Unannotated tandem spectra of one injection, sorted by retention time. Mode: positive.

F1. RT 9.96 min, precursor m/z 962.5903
mz:149.133 int:5
mz:177.053 int:7
mz:261.222 int:24
mz:353.267 int:15
mz:365.103 int:10
mz:681.344 int:4
mz:682.341 int:5
mz:683.362 int:7
mz:819.546 int:5
mz:962.593 int:100

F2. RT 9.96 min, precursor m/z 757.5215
mz:320.260 int:10
mz:337.107 int:6
mz:365.105 int:17
mz:755.460 int:10
mz:757.517 int:100

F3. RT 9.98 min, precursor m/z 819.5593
mz:184.073 int:32
mz:185.076 int:5
mz:365.102 int:4
mz:523.334 int:5
mz:524.331 int:2
mz:537.304 int:4
mz:538.310 int:2
mz:816.707 int:2
mz:817.547 int:6
mz:819.559 int:100

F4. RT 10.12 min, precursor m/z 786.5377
mz:117.091 int:5
mz:184.072 int:8
mz:186.123 int:3
mz:203.056 int:3
mz:365.105 int:11
mz:366.108 int:3
mz:447.297 int:3
mz:563.394 int:3
mz:621.414 int:4
mz:786.539 int:100

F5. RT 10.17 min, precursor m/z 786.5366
mz:184.073 int:19
mz:203.050 int:7
mz:365.103 int:11
mz:447.292 int:5
mz:783.596 int:5
mz:786.540 int:100

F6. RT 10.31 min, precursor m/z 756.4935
mz:335.256 int:10
mz:337.102 int:17
mz:337.274 int:5
mz:365.108 int:7
mz:366.109 int:6
mz:733.481 int:7
mz:756.491 int:100

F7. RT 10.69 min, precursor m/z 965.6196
mz:337.277 int:3
mz:339.289 int:3
mz:365.105 int:8
mz:366.110 int:3
mz:683.358 int:5
mz:685.388 int:4
mz:686.386 int:3
mz:965.619 int:100

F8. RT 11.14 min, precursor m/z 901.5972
mz:341.193 int:3
mz:365.106 int:2
mz:475.288 int:3
mz:533.345 int:3
mz:591.380 int:3
mz:649.419 int:4
mz:707.450 int:3
mz:765.508 int:3
mz:899.611 int:3
mz:901.598 int:100

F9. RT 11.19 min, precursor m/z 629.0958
mz:331.204 int:5
mz:365.105 int:16
mz:389.248 int:5
mz:438.282 int:6
mz:447.299 int:4
mz:629.093 int:100

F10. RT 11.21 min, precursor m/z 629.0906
mz:319.221 int:4
mz:365.107 int:13
mz:409.263 int:4
mz:447.307 int:5
mz:474.312 int:5
mz:530.365 int:4
mz:586.440 int:5
mz:621.421 int:4
mz:629.096 int:100

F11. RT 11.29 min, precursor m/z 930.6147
mz:87.043 int:4
mz:200.121 int:3
mz:365.106 int:13
mz:475.292 int:4
mz:591.366 int:3
mz:649.415 int:5
mz:650.422 int:3
mz:765.496 int:4
mz:928.146 int:4
mz:930.617 int:100

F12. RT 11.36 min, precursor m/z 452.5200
mz:132.983 int:5
mz:452.519 int:100

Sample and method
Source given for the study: food metagenome
Acquired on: maXis
Sample: material: Good Belly Probiotic Juice; method: dilution 1x
Study: GFOP - subsets - Qemistree
MassIVE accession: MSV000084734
